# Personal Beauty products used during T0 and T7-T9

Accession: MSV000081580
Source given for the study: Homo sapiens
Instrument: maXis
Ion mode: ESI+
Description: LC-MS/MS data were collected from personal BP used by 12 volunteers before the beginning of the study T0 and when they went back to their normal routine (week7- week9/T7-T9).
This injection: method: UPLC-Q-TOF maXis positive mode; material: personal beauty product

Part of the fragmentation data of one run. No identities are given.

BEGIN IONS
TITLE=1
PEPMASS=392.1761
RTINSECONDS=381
85.0300 22
91.0373 27
97.0340 24
109.0318 26
136.9173 30
145.0488 54
149.0237 20
154.9315 38
163.0602 31
164.0620 31
172.9429 41
296.1954 25
313.1941 28
333.1335 38
335.1468 21
353.2808 20
368.8930 26
369.1619 100
END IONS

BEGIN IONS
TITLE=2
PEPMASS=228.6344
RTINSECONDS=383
105.0214 20
135.1139 48
136.1200 35
151.0416 35
152.0376 41
159.0138 56
168.0352 35
177.1309 32
217.1256 74
226.1322 100
227.1270 35
END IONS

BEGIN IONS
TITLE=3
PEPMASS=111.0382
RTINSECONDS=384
79.0209 100
87.0056 68
96.0097 71
98.0196 62
99.0147 68
99.9997 49
END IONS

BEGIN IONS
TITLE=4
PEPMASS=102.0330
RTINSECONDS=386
79.0211 66
84.9586 45
88.0243 58
97.0301 100
END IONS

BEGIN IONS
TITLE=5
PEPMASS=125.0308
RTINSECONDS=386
121.0977 55
125.0342 100
END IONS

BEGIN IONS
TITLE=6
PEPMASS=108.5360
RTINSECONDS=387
87.0000 100
90.9482 84
END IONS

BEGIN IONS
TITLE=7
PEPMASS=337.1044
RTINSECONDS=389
142.9436 26
151.0928 30
167.9990 31
182.0782 23
195.0405 25
215.1752 29
267.1117 40
271.0805 27
295.1660 100
296.1701 59
297.1198 29
301.0564 24
302.9012 24
313.1773 54
314.1834 33
319.2426 25
335.2158 18
337.1064 75
END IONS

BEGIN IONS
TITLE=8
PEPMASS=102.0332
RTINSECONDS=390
79.0173 33
88.0217 100
93.0878 10
97.0261 66
END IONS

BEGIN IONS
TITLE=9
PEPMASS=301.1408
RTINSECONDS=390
224.1139 77
240.2420 100
268.1655 16
274.8973 70
275.1544 46
276.1579 36
277.1929 62
299.1107 84
END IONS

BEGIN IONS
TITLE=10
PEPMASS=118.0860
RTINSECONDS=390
80.5444 15
118.0872 100
END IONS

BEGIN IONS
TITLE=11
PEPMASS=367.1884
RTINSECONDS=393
111.1133 20
133.0863 17
142.9389 20
260.7814 17
294.1971 13
303.2126 13
320.1526 11
342.0090 10
365.1414 18
365.1680 17
365.2022 13
367.1873 100
END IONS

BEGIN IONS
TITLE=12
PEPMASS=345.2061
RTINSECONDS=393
105.9892 20
120.9563 100
163.0779 27
199.1719 36
216.1006 10
241.2444 27
304.1445 23
END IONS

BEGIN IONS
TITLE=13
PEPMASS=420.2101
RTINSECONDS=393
136.9223 38
149.0218 41
154.9335 41
171.1366 35
172.9416 47
174.9757 41
217.0485 43
250.0872 34
299.2230 37
314.1270 60
318.2523 41
326.8784 50
365.2554 46
379.1852 80
381.1621 46
397.1892 100
399.2351 49
415.2072 59
END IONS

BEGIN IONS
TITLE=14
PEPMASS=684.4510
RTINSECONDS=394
120.9562 47
122.9532 22
138.9689 13
172.9420 11
190.9536 19
276.9410 12
287.2313 11
304.1581 14
341.2503 15
345.2083 100
346.2099 33
347.1837 11
362.2369 11
363.2271 18
397.1982 10
415.2227 24
584.2625 10
621.4229 10
END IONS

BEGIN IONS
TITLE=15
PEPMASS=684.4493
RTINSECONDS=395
120.9566 24
122.9537 9
138.9634 10
190.0749 12
190.9507 8
225.2610 10
301.1872 8
345.2043 100
346.2096 33
346.2498 10
347.2078 14
360.9404 8
362.2336 15
363.2133 8
367.2047 9
398.1846 9
477.1458 9
604.4531 9
END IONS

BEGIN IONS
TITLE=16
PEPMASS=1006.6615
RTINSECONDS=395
120.9569 16
169.2018 8
289.1313 10
344.2772 7
345.2069 100
346.2115 42
347.2091 19
347.7310 10
362.2303 36
367.1860 62
381.1851 8
397.1906 8
603.4319 10
667.4247 12
667.4594 8
668.4271 12
684.4421 9
685.4420 9
END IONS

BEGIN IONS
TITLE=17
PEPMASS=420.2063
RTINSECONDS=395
98.9547 45
135.1174 48
136.9198 88
154.9288 41
172.9387 93
177.0910 33
190.9529 36
232.0728 53
317.2422 34
335.2410 32
363.1609 55
379.3204 34
397.1934 100
398.2069 45
399.2246 53
401.2331 36
415.2150 98
416.1956 44
END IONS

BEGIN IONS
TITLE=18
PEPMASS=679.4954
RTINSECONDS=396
85.0244 7
104.1044 10
120.9532 13
171.9384 20
183.0720 14
190.9588 16
208.0639 13
263.2365 10
301.0872 11
338.9201 14
340.2505 100
341.2539 14
345.1985 11
361.1633 8
389.3011 13
415.2034 14
459.0644 11
499.3943 11
END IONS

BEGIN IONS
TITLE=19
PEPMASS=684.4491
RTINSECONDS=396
100.1209 5
120.9562 10
161.0834 5
172.9434 5
211.9994 5
345.2062 100
345.2627 8
346.2089 11
346.2459 7
362.2634 5
367.2144 5
END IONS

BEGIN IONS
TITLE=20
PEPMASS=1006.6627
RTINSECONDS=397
120.9549 28
138.9618 6
190.9529 15
345.2075 100
346.2093 26
347.2825 6
362.2332 28
363.2307 8
367.1873 43
368.1821 9
386.2404 6
397.1974 21
417.2140 8
603.4271 7
639.4645 7
667.4229 16
701.3954 6
925.6322 7
END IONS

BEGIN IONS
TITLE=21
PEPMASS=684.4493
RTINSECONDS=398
120.9557 12
138.9665 8
138.9829 4
169.1965 4
172.9408 4
340.2554 5
345.2053 100
345.2645 5
345.7356 6
346.2058 18
347.2018 7
363.2173 6
364.1867 5
367.1870 9
512.8378 4
END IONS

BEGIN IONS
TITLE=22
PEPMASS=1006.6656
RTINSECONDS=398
120.9532 11
264.7124 5
296.1572 7
345.2063 100
346.2086 24
346.9491 6
347.2055 7
362.2276 8
367.1865 37
379.1858 9
397.1937 10
399.2324 6
415.2053 7
477.1470 8
621.4293 7
667.4141 7
668.4157 7
719.3978 8
END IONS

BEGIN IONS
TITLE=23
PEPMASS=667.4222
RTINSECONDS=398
120.9553 63
345.2075 100
345.2663 27
346.2127 53
347.2158 33
363.2023 38
610.2535 22
649.3482 16
664.4554 28
END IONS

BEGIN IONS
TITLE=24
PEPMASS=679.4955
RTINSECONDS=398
155.1416 14
190.9501 24
205.0551 24
223.1741 19
228.8375 23
279.2251 20
340.2501 100
340.2938 15
341.2460 21
342.2439 16
343.0977 15
343.1602 16
343.3333 22
343.8161 18
345.2055 43
397.1972 16
639.9648 15
661.4537 18
END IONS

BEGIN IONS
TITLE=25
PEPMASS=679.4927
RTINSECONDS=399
127.1548 11
238.9216 11
239.2321 6
340.2508 100
340.2829 27
341.2526 17
342.2513 11
345.2086 11
356.3285 9
379.1848 12
386.2748 12
397.1934 11
407.3047 9
500.1808 14
622.4741 9
END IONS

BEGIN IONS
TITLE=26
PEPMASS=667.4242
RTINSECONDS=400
119.0888 29
120.9554 31
138.9666 27
222.1507 26
257.9892 30
340.2242 13
345.2088 100
346.2050 36
347.2066 24
348.2094 25
348.3578 7
363.2328 24
471.8064 22
504.3823 27
END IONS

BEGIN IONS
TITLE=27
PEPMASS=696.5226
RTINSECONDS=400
265.2497 44
340.2532 100
341.2370 22
342.2550 32
343.2635 25
345.2073 25
357.2747 42
359.1862 33
361.1668 33
363.2214 37
372.3369 33
452.2787 59
679.1148 13
694.3425 28
694.5625 31
END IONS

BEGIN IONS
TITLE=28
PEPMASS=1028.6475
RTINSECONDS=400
120.9585 9
345.2056 17
346.2079 17
348.2057 8
363.2302 11
367.1900 100
368.1928 17
369.6527 7
385.2022 7
398.1766 8
500.1339 8
669.4086 10
689.4044 13
690.4067 11
691.5061 8
701.4272 9
705.3651 11
706.3663 9
END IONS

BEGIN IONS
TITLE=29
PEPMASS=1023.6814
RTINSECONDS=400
120.9562 30
155.1813 19
187.1344 20
345.2050 100
346.2081 25
361.1670 18
362.2372 30
365.2094 17
367.1855 23
379.1793 21
397.1942 16
398.1885 23
587.4659 35
685.4635 16
700.4128 18
702.4174 20
705.3627 16
925.6505 15
END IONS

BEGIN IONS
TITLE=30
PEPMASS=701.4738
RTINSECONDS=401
120.9542 25
138.9642 22
272.9361 25
288.9624 26
340.2586 21
345.2118 100
346.2170 65
379.1767 26
386.2242 22
397.1909 45
397.2252 22
398.1767 21
416.1997 22
446.3330 21
477.2545 22
603.4077 24
619.4474 26
621.4430 22
END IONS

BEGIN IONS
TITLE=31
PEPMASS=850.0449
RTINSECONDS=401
153.0638 47
248.9157 17
317.9366 35
319.9283 45
380.0487 39
400.9744 9
471.9534 23
655.9612 30
675.9792 23
677.9758 44
764.2281 8
788.0204 19
807.9923 100
808.9955 54
809.9862 42
810.0315 20
850.0424 52
END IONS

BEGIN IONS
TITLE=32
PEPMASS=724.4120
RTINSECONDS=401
174.9809 39
183.2092 36
195.9604 76
197.9945 49
198.9439 46
198.9803 53
213.9665 100
225.2580 36
274.8740 44
281.2120 37
294.9442 36
362.1690 37
379.1783 52
379.3708 36
381.1735 36
397.1840 92
422.2442 36
603.4174 35
END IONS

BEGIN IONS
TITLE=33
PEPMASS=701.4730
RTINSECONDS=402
113.1341 12
120.9585 25
136.9166 12
225.2532 12
274.8798 11
274.9309 15
345.2052 100
346.2191 26
350.3347 12
361.1793 21
362.1690 16
362.2447 11
379.1744 20
399.2070 12
415.2045 15
477.2892 13
603.4174 14
639.4926 12
END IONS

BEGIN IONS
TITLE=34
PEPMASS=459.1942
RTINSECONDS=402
113.9624 31
127.0383 34
295.1661 36
313.1938 30
315.1936 100
316.2621 49
341.2151 35
356.2273 32
361.1785 34
369.1982 30
379.1850 42
397.1891 36
403.0192 30
415.1958 53
415.2633 34
420.2144 36
436.1832 33
439.8009 33
END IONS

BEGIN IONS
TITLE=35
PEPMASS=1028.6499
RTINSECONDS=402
142.9388 9
158.9559 8
225.2558 13
292.8856 8
345.2067 30
348.2095 9
362.2281 9
367.1884 100
368.1920 32
369.1826 11
371.2063 8
383.1634 8
399.2471 10
501.1519 7
689.4047 10
690.4041 15
705.3785 13
723.3864 10
END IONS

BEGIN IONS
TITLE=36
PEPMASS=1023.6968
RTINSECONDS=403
152.8031 32
156.9646 30
172.9461 31
345.2079 100
346.1796 28
346.2151 33
363.2291 36
367.1864 77
379.1850 59
383.1647 30
397.1879 35
398.2006 45
404.3732 28
508.0905 29
667.4290 33
677.3289 35
684.4512 36
700.4156 37
END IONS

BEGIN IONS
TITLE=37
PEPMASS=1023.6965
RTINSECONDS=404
84.0611 18
345.2073 100
346.2130 32
362.2313 36
367.1887 28
379.1797 19
397.1831 19
415.2067 21
434.2070 15
477.1544 16
574.8105 16
667.4207 21
684.4293 23
689.3995 24
705.3691 16
706.4644 17
720.4670 18
723.3692 15
END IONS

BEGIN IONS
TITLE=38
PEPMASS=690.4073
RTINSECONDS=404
120.9597 11
142.9356 22
196.2165 10
221.1355 8
255.0884 8
332.1215 7
345.2231 7
346.1976 8
349.1820 7
349.2191 8
367.1897 100
367.2322 10
368.1906 29
368.2459 9
385.2089 7
441.2820 10
444.1892 9
688.5169 9
END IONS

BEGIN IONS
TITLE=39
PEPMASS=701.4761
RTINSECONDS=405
120.9575 23
121.0996 18
176.9692 18
190.9531 52
193.9811 15
340.2607 18
345.2068 100
346.2183 33
363.2061 17
378.4379 24
379.1880 17
381.1964 21
397.1946 36
415.2119 32
416.1993 21
427.2834 13
478.1448 19
604.4233 15
END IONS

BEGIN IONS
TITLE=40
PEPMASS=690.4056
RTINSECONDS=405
120.9575 9
142.9434 6
187.1452 10
345.2145 9
346.2080 10
363.1606 7
364.2145 7
367.1888 100
367.2422 13
367.2751 7
368.1921 20
369.1804 13
372.3176 7
379.1808 9
380.8317 9
385.2087 8
395.2818 9
688.5239 8
END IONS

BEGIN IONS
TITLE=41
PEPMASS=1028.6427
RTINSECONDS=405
220.0872 8
260.8613 7
346.2057 14
362.2320 10
363.2288 8
367.1876 100
368.1888 35
369.1936 16
380.2112 7
383.1576 14
385.1950 8
415.2063 9
667.4134 8
689.4036 29
690.4172 12
705.3822 13
708.5580 8
711.3881 11
END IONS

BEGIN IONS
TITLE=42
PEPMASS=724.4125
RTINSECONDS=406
133.0845 55
136.9234 59
154.9312 68
172.9512 48
177.9437 86
180.9798 54
190.9514 100
361.1700 64
362.1762 68
381.1768 49
397.1926 82
398.2042 45
420.2079 50
477.1585 46
478.1607 66
499.1407 50
504.1767 48
621.4326 48
END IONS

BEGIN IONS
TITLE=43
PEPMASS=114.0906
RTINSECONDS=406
114.0899 100
114.1151 12
114.1342 2
114.1555 4
END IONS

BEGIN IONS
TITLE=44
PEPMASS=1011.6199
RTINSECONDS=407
120.9542 6
219.0856 5
223.1681 6
345.2156 13
346.2073 13
347.2009 7
347.2312 6
362.2330 6
364.2221 6
367.1889 100
367.7070 6
368.1901 17
369.1891 27
375.2733 9
385.1992 7
397.1966 5
668.4173 5
704.4100 5
END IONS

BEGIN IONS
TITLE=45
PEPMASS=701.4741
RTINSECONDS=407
99.1129 37
120.9531 39
145.0427 35
172.9433 31
190.9500 35
247.2434 32
265.2755 50
292.8989 43
340.2497 39
345.2047 100
361.1781 28
362.2254 27
363.2288 35
384.3313 27
399.3435 37
412.3391 45
415.1981 37
604.4184 25
END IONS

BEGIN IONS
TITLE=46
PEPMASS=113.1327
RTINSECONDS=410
112.0519 100
113.0599 80
END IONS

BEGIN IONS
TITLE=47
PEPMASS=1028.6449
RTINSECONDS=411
120.9575 7
256.8600 10
345.2069 25
346.2157 15
364.2289 7
364.2503 8
367.1873 100
368.1901 31
369.1883 13
383.1587 12
385.1983 9
422.2032 8
686.3925 7
689.4023 19
690.4124 7
705.3649 7
709.4106 7
724.3815 7
END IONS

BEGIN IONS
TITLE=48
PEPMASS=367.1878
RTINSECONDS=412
119.0867 16
142.9351 47
147.1140 13
151.1073 31
160.9800 23
211.2244 4
211.8895 7
232.7487 17
243.1470 12
365.1411 10
367.1882 100
END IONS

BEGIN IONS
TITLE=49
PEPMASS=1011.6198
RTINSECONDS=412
270.9003 4
345.2060 23
346.2101 13
347.2066 5
348.2095 4
363.2386 5
367.1890 100
368.1895 19
369.1948 10
370.2076 5
385.1949 9
408.2299 4
409.2369 4
417.1979 4
689.4023 9
END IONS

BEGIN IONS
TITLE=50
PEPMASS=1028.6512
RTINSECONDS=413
292.8934 12
345.2035 12
345.2591 11
346.2077 23
347.2065 14
362.2337 18
367.1891 100
367.2305 11
368.1930 30
369.1828 14
499.1233 11
669.4307 11
689.4078 21
691.4061 19
705.3595 12
706.3708 27
711.4094 14
723.3783 17
END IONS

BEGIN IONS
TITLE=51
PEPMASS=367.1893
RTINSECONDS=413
117.0905 10
127.0360 18
142.9364 12
162.9458 12
191.1122 13
191.1837 18
209.0859 13
221.1858 14
256.1309 10
301.1423 5
309.1444 12
333.2636 14
364.3703 4
367.1863 100
END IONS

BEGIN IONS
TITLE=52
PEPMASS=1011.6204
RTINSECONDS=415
120.9550 7
142.9410 6
226.2614 4
283.2624 5
337.0996 4
345.2067 7
345.2588 5
346.2076 17
347.2080 7
363.2254 5
366.8485 6
367.1867 100
368.1941 18
369.1922 12
371.2059 4
464.5066 5
689.3902 5
838.0155 5
END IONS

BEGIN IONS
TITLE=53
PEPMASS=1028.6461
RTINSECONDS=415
120.9596 24
274.8784 18
292.8921 14
341.2748 9
345.2028 45
346.2125 10
363.2278 13
367.1896 100
368.1519 12
368.1884 57
383.1844 11
385.1972 29
689.4070 23
690.4058 13
691.4116 11
692.4260 9
705.3670 10
723.3633 18
END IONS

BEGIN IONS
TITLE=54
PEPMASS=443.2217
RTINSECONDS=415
122.0158 21
131.0762 22
136.9175 41
154.9311 20
190.9582 23
264.9226 19
286.1338 22
362.1762 21
362.8916 22
388.1288 21
397.1921 100
398.2041 27
398.2953 20
415.1952 92
416.2236 24
438.2153 27
439.2295 22
441.3152 20
END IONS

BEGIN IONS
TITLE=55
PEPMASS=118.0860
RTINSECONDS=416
118.0864 100
118.1108 40
END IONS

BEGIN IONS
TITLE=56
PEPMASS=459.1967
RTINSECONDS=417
111.9677 42
136.9188 37
150.9680 28
172.9382 28
205.1178 28
211.9270 33
275.1508 28
315.1969 100
334.2261 37
379.1798 48
397.1943 65
413.1610 41
420.2080 28
431.1792 31
432.1960 28
438.1721 30
439.2339 31
456.3507 39
END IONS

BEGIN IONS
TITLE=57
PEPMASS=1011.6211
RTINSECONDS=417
120.9509 6
160.9471 6
219.2063 6
264.9810 6
311.1879 5
345.2057 19
346.2102 6
347.2058 8
351.2459 8
352.2553 6
353.8858 6
367.1887 100
368.1911 18
369.1822 8
386.2044 8
408.2239 6
687.4500 6
689.4203 9
END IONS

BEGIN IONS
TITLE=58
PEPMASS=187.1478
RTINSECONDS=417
131.0878 18
159.8871 8
168.1561 8
172.1209 9
180.9772 3
187.1473 100
END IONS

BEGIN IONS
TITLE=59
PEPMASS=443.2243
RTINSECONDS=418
136.9189 46
154.9322 56
158.9233 37
190.9539 80
201.9810 32
219.9429 36
269.7889 34
312.1778 45
317.2280 36
335.0627 31
361.1725 34
365.1792 33
379.1829 60
394.0381 34
397.1920 66
399.1889 36
415.2014 100
420.2089 34
END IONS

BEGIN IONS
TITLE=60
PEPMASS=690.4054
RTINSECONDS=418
122.9488 6
133.0823 8
142.9362 18
187.2215 8
228.9820 6
311.1811 8
346.2149 10
349.1115 7
367.1872 100
367.3554 6
367.6908 6
368.1891 27
369.2975 8
385.1934 8
620.7296 6
640.8909 6
671.5001 7
688.5140 6
END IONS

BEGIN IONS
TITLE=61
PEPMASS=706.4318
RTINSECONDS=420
157.8276 6
160.9499 11
274.8841 14
292.8907 7
304.7828 7
313.1518 9
345.2003 6
348.2134 8
358.3695 7
363.2104 7
367.1890 100
367.2422 18
368.1883 24
368.9922 11
369.1906 7
376.2373 8
386.1932 9
689.3860 6
END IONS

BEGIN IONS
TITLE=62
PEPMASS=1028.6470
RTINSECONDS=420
120.9543 13
179.9785 12
283.9928 13
345.2057 47
346.2294 14
347.2139 21
351.2721 15
367.1895 100
368.1926 28
369.1872 18
667.4114 15
685.4449 13
689.3988 20
691.4082 30
702.4128 12
705.3626 19
707.3743 11
792.0610 11
END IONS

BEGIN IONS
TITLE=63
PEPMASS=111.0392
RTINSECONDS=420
98.5096 100
98.8025 16
102.0317 51
END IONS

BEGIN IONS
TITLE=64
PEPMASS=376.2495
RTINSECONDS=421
127.0339 37
154.8794 4
240.0417 40
277.1730 34
327.3423 43
374.3621 100
END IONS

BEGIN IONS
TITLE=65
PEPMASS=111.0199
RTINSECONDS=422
87.0029 100
88.0258 42
97.0275 53
98.8974 7
99.0144 48
END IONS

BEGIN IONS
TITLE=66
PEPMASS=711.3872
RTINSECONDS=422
142.9342 27
245.1695 18
303.1055 23
367.1919 72
367.2244 29
367.2496 24
368.1904 57
369.1939 69
370.2000 23
380.1848 29
381.2571 24
385.1949 22
400.8395 19
414.2678 24
461.1374 16
650.3427 21
708.4837 23
711.3879 100
END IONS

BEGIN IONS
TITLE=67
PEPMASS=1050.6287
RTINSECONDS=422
345.2041 19
346.2206 26
367.1885 100
368.1903 53
381.1739 14
394.8203 14
397.1900 15
404.9095 14
521.1032 15
607.4193 15
706.4390 16
711.3868 68
711.4729 21
711.5153 15
712.3929 32
713.3939 29
716.2001 14
882.3732 16
END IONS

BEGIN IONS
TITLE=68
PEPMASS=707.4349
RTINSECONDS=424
124.0801 8
142.9412 10
291.2243 10
299.0727 6
320.0493 11
338.1484 7
367.1892 100
368.1907 25
368.2630 6
369.1847 16
378.2914 8
383.2724 9
385.1896 8
408.2122 8
433.2302 6
442.1723 7
499.1190 10
503.1466 9
END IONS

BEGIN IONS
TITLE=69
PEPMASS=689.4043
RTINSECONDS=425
177.1174 39
202.1278 58
220.9877 41
256.9748 41
319.1535 34
335.1827 59
335.2118 49
337.1025 45
338.1233 36
347.2095 48
367.1888 100
368.1956 40
369.1789 34
377.2749 53
385.1972 35
453.1882 74
538.3822 51
573.2816 41
END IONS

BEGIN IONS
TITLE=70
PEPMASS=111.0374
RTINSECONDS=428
87.0029 57
88.0202 78
96.0091 100
97.0047 59
97.0282 50
98.8817 54
98.9627 68
106.0098 92
END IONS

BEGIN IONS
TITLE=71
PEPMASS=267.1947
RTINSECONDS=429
83.0870 17
109.0275 22
121.0976 15
123.1143 4
207.1045 22
210.0560 9
212.1443 8
267.1921 100
END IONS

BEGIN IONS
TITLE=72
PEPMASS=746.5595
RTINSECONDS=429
149.1320 26
245.2254 16
319.2009 40
337.2090 32
339.1985 17
374.2386 20
374.9889 18
377.2709 27
381.1931 17
395.2215 100
395.2717 18
396.2227 44
397.2235 16
425.2292 22
733.5162 35
743.4795 36
743.5511 19
744.4756 35
END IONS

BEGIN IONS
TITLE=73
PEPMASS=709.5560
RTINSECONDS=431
74.9275 19
147.1091 20
152.1452 19
155.1449 27
193.1569 18
240.1277 22
245.2280 37
246.2275 19
263.2367 100
263.7301 19
264.2388 23
265.2438 19
337.2757 57
338.2744 45
339.2751 18
355.2809 26
357.2993 20
707.4997 26
END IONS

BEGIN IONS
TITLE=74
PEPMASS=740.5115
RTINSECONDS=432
120.9562 30
120.9859 12
136.9188 11
138.9665 7
246.9778 7
309.2585 14
357.2107 8
368.2854 10
370.2720 7
373.2375 100
374.2388 22
376.2328 10
391.2448 9
391.3196 7
395.2218 13
413.2399 8
425.2213 8
433.3497 10
END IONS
